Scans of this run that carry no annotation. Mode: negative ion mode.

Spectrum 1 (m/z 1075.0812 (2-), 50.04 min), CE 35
- MAJOR [> 25 %]: 1945.6692
- MINOR [≤ 25 %]: 961.3765

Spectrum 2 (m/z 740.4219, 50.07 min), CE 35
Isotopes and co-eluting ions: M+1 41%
- MAJOR [> 25 %]: 439.3445,414.3099
- MINOR [≤ 25 %]: 300.2790,396.3843,586.5118,569.3844,683.6381,395.3434

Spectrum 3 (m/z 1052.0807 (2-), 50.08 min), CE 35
- MAJOR [> 25 %]: 889.3435,1031.4641,1043.8447,793.8007
- MINOR [≤ 25 %]: 880.4071,1569.8280,683.5552,439.3846,767.4650,784.7704,890.1519,1570.7816,1664.8495,1321.7904,832.2314,1032.2263,881.1432,1665.7972,849.2687,993.9482,1459.8074,1458.7848,1322.7979,1420.8146,823.7659,758.8713,1988.3708,740.5425,985.7827,1571.9686,1666.7340,1588.9612,1588.0114,1421.8409,775.8774,939.8469

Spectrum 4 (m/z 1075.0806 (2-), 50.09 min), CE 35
- MAJOR [> 25 %]: 1029.6658,1037.9696,1904.2996,1998.2792,1046.3911,1918.1077,1724.9012,1925.9760
- MINOR [≤ 25 %]: 1060.7876,1994.7064,1894.4633

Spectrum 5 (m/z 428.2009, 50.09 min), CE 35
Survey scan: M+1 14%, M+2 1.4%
- MAJOR [> 25 %]: 368.2205

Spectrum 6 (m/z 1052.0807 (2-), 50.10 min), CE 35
- MAJOR [> 25 %]: 1031.8334,889.4749,1044.2379,890.3533,880.6808
- MINOR [≤ 25 %]: 793.9352,784.9281,1665.9098,1571.9276,1570.9211,439.4426,1322.8153,767.2549,1666.7662,849.3677,1032.8080,1459.7737,767.8831,785.5498,683.5001,794.7097,1988.9651,840.8562,684.5536,1321.7921,985.5740,832.2715,741.4410,940.1707,1664.9003,1570.1094,931.0514,926.2052,1421.7059,881.5076,946.4663

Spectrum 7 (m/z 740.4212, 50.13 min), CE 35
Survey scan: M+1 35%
- MAJOR [> 25 %]: 439.3582,414.2750
- MINOR [≤ 25 %]: 300.1204,586.6019,683.5901,396.3846,569.4750

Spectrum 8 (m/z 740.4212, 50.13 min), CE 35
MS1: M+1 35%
- MAJOR [> 25 %]: 439.3742,440.4769,414.2811
- MINOR [≤ 25 %]: 415.3506,396.3759,300.3095,586.5142,397.3181,587.4534,684.5374,683.6308,395.3417,243.1767

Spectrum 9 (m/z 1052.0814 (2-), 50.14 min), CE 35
- MAJOR [> 25 %]: 889.2528,1031.5134,1043.8431,793.8341,880.3551,1032.4948,1570.9443,1569.9489
- MINOR [≤ 25 %]: 890.2285,1664.8674,439.4241,1665.7415,683.6324,784.4669,832.2715,849.0825,1321.8936,881.0048,1322.8622,1666.8070,740.5901,766.8282,986.2620,985.6045,849.8881,767.5901,785.4234,1989.3890,1458.9271,1571.8151,1648.6760,1552.7336,938.8496,759.2925,1164.6240,1346.5959

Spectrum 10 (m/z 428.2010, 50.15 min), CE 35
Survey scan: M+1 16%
- MAJOR [> 25 %]: 368.1801
- MINOR [≤ 25 %]: 410.9621

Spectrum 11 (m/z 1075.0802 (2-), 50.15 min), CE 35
- MAJOR [> 25 %]: 1974.7482

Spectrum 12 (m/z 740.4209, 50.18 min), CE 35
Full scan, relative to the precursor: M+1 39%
- MAJOR [> 25 %]: 439.3387,414.4088
- MINOR [≤ 25 %]: 300.2608,396.4084,683.5660,586.5241,243.2206,395.4661

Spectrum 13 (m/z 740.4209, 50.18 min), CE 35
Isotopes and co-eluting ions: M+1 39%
- MAJOR [> 25 %]: 439.3691,440.3818,414.2958
- MINOR [≤ 25 %]: 415.3618,396.3749,586.5194,300.1851,684.5035,397.2709,683.4797,587.5278,243.1715,723.5927,301.2177

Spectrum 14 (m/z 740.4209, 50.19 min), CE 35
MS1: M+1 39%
- MAJOR [> 25 %]: 440.4064,439.4222,415.2721,414.4592,441.4597,416.3762
- MINOR [≤ 25 %]: 397.4039,396.3991,587.3782,685.4659,698.6988,323.1016,395.2873,243.0820,260.3066,723.8145,588.6598,571.3807,724.4979,674.9844

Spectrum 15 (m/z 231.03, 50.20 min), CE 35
- MAJOR [> 25 %]: 151.0020,167.0139
- MINOR [≤ 25 %]: 213.0064

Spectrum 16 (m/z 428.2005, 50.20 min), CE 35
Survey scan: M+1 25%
- MAJOR [> 25 %]: 368.2709
- MINOR [≤ 25 %]: 392.2225,410.0416

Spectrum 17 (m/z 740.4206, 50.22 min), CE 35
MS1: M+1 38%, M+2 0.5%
- MAJOR [> 25 %]: 439.3874,440.4396,414.2773
- MINOR [≤ 25 %]: 415.2411,396.3279,300.1978,683.5956,397.2880,684.3361,395.4091,586.4883

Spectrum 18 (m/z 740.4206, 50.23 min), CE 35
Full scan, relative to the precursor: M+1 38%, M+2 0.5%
- MAJOR [> 25 %]: 440.3710,415.3663,439.3508,441.3824,414.3544
- MINOR [≤ 25 %]: 416.3849,300.0998,588.6918,397.2498,684.5089,396.4222,587.4407,442.1271,301.1622,398.3461,395.3210,586.4279,260.2853,571.5068,569.9537,720.0092,527.2814

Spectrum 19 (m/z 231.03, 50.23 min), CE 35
- MAJOR [> 25 %]: 151.0220,167.0363
- MINOR [≤ 25 %]: 213.0935

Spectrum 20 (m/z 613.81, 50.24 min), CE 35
- MAJOR [> 25 %]: 595.0892,578.3266
- MINOR [≤ 25 %]: 553.0436,569.4888,472.3499,533.6331,604.5430,283.2424,567.2428,344.2149,529.3027,554.1381

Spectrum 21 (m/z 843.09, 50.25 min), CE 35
- MAJOR [> 25 %]: 799.5914,796.1413,741.6488,798.3898,640.5781,739.2457,564.8245
- MINOR [≤ 25 %]: 555.3447,473.1486

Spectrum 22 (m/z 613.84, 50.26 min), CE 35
- MAJOR [> 25 %]: 530.1464,567.3566,555.1900,203.2267,482.2419,241.0683,570.2678,569.0095,428.2983,526.7494,430.2853,517.2629,267.1861
- MINOR [≤ 25 %]: 554.0278,518.9042

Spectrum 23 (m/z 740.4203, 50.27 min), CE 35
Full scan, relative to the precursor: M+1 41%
- MAJOR [> 25 %]: 440.3973,441.3640,439.3831,415.3979,414.4002
- MINOR [≤ 25 %]: 416.4374,301.1895,685.6854,588.3799,397.3453,727.1368,586.6124,640.6039,300.2173,243.0910,732.5933,529.6689,258.3220,684.6049,398.1727,724.6811,395.4600,302.3725,570.6246

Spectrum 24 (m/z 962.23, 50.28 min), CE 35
- MAJOR [> 25 %]: 940.3076,363.1088,943.4269

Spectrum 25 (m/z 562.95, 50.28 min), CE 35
- MAJOR [> 25 %]: 517.3963,461.4677,498.9285,545.0405,306.9839
- MINOR [≤ 25 %]: 544.2854,387.1197,489.0884,347.0708,301.2845,505.1783,545.7771,368.7753,373.0177,516.1949,289.9549,338.2665,518.2848,358.2286

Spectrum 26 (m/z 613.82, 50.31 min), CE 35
- MAJOR [> 25 %]: 596.2286,534.2757,593.5041,433.1633,536.6380,512.1965,595.6097,499.9333,442.3141,555.9518
- MINOR [≤ 25 %]: 541.9532,553.0325,584.0511,357.1730

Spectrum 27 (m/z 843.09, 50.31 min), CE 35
- MAJOR [> 25 %]: 797.1443,442.1548,820.0419,773.3152,798.4778

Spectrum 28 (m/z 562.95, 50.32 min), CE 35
- MAJOR [> 25 %]: 517.2492,543.9772,518.5818,467.4915,390.2709,391.3387,545.3641,375.1802
- MINOR [≤ 25 %]: 474.4763,542.0909,415.4001,314.9804,491.3060

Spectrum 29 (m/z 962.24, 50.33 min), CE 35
- MAJOR [> 25 %]: 866.0165,587.1722,917.7079,759.5131,900.7726
- MINOR [≤ 25 %]: 908.1539,624.6149,720.0814,601.0849

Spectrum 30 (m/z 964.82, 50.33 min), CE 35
- MAJOR [> 25 %]: 822.6625,373.7335
- MINOR [≤ 25 %]: 831.2173,749.5944,796.0573,854.5942

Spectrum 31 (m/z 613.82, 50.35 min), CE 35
- MAJOR [> 25 %]: 596.4388,526.3621,570.4571,349.3386,567.3062,595.2169,481.1040,571.0934,594.0182,550.9230,494.3176,339.2676,469.1419,416.3823
- MINOR [≤ 25 %]: 516.3947,585.5876,583.7726,557.5433,569.5303

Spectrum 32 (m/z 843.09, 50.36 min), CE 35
- MAJOR [> 25 %]: 826.0219,799.5951,784.9689
- MINOR [≤ 25 %]: 824.3271

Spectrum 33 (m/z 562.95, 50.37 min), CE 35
- MAJOR [> 25 %]: 517.3751,473.0523,519.5776,545.5048,491.4391,498.5233,495.1870,278.1997,535.9794
- MINOR [≤ 25 %]: 525.5274,362.6888,402.3929,516.3202,304.7467,397.7164,544.1911,477.2311,490.4385,500.1297,470.2330

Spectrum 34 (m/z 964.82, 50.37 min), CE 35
- MAJOR [> 25 %]: 946.5320,881.2068
- MINOR [≤ 25 %]: 836.6904,870.7510

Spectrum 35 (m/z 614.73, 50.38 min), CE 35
- MAJOR [> 25 %]: 550.9864,575.9418,518.4559,540.2628,455.3878,477.2108,386.2390,557.1403,391.2107,477.9365,517.4642,442.2732,529.1227,578.1009,596.4619
- MINOR [≤ 25 %]: 501.5510,547.1365,597.1473,569.7576

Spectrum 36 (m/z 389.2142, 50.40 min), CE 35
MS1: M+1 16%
- MAJOR [> 25 %]: 371.3273,343.0394,344.7433,370.6670
- MINOR [≤ 25 %]: 156.8786,329.2170,331.1402,345.7567,353.1659,112.8959,129.0183,350.7985,327.2769,295.3101,313.1418,347.1793,288.2724,289.2761,300.0709,373.8334,259.2099,301.1207,293.0292,375.0723,163.1555

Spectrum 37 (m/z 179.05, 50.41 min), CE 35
- MAJOR [> 25 %]: 135.0743,143.0245,88.8848,136.9578,160.9579,119.0444
- MINOR [≤ 25 %]: 80.9878,100.9888,130.8997,148.9221,113.1251,87.0062,150.9404,134.1054,163.0706,162.0564

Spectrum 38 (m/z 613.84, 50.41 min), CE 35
- MAJOR [> 25 %]: 574.7077,567.5482,557.0247,551.4886,596.3286,546.3320,455.9444,577.3594,517.2540,518.4871,467.0309,571.1037,531.2871,595.5788
- MINOR [≤ 25 %]: 578.1664,549.9120,442.4378,439.9601,321.3430,507.8178,513.3438

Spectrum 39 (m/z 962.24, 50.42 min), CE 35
- MAJOR [> 25 %]: 670.2588,800.2051

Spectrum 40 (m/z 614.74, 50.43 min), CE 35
- MAJOR [> 25 %]: 597.0604,491.8693,571.2831,477.3538,409.3275,596.2574,438.4105,593.4150,568.9617
- MINOR [≤ 25 %]: 576.3416,569.6313,526.6800,274.1872,500.3654,324.2518,548.7853,459.8802,570.6063,333.8585,411.2933,499.0979

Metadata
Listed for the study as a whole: food metagenome, blank sample
MS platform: LTQ-FT (Thermo Fisher Scientific)
This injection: organism: food metagenome; food: Liquid milk
Data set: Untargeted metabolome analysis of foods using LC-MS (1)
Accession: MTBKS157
